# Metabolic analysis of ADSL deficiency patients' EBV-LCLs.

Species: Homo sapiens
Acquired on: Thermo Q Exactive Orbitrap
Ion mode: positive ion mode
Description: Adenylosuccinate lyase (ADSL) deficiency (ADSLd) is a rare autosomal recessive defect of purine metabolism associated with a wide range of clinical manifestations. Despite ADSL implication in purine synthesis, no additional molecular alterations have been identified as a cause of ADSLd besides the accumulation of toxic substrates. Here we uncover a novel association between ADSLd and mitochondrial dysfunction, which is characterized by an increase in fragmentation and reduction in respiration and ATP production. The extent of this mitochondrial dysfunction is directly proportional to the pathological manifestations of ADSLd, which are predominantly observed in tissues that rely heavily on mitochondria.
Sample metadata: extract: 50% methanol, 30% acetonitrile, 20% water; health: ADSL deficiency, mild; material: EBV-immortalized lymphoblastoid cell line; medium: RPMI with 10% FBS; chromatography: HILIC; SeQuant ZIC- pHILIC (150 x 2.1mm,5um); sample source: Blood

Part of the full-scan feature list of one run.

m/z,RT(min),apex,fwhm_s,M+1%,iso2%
212.128,11.37,2.2e5,14,-,-
249.135,11.37,1.7e5,153,-,-
190.098,11.37,1.6e5,190,-,-
408.368,11.37,1.3e5,71,-,-
246.133,11.37,1.3e5,8,-,-
139.050,11.37,1.1e5,10,-,-
343.122,11.37,9.3e4,9,-,-
212.179,11.37,9.2e4,54,-,-
158.118,11.37,9.1e4,64,-,-
133.061,11.37,7.8e4,14,-,-
156.077,11.39,6.0e5,24,-,-
131.082,11.39,1.3e5,140,-,-
191.128,11.39,1.1e5,25,-,-
228.269,11.39,8.6e4,73,-,-
220.118,11.39,8.4e4,16,-,-
136.950,11.39,8.3e4,15,-,-
231.098,11.41,7.3e5,10,12,-
105.074,11.41,3.6e5,61,-,-
129.066,11.41,2.5e5,139,-,-
170.129,11.41,1.4e5,52,-,-
212.112,11.41,1.2e5,21,-,-
205.108,11.41,1.1e5,106,-,-
153.066,11.41,1.1e5,9,-,-
174.087,11.41,1.0e5,21,-,-
125.084,11.41,1.0e5,32,-,-
271.104,11.41,7.3e4,6,-,-
122.081,11.44,6.5e5,30,-,-
112.087,11.44,2.7e5,49,-,-
198.124,11.44,1.4e5,47,-,-
350.326,11.44,1.4e5,24,-,-
248.170,11.44,1.3e5,115,-,-
256.059,11.44,1.2e5,10,-,-
140.071,11.44,1.1e5,21,-,-
296.918,11.44,8.9e4,14,-,-
201.160,11.44,7.6e4,18,-,-
276.119,11.46,4.9e5,9,-,-
120.102,11.46,3.0e5,18,-,-
184.098,11.46,2.1e5,8,-,-
304.300,11.46,1.4e5,71,-,-
352.055,11.46,9.3e4,10,-,-
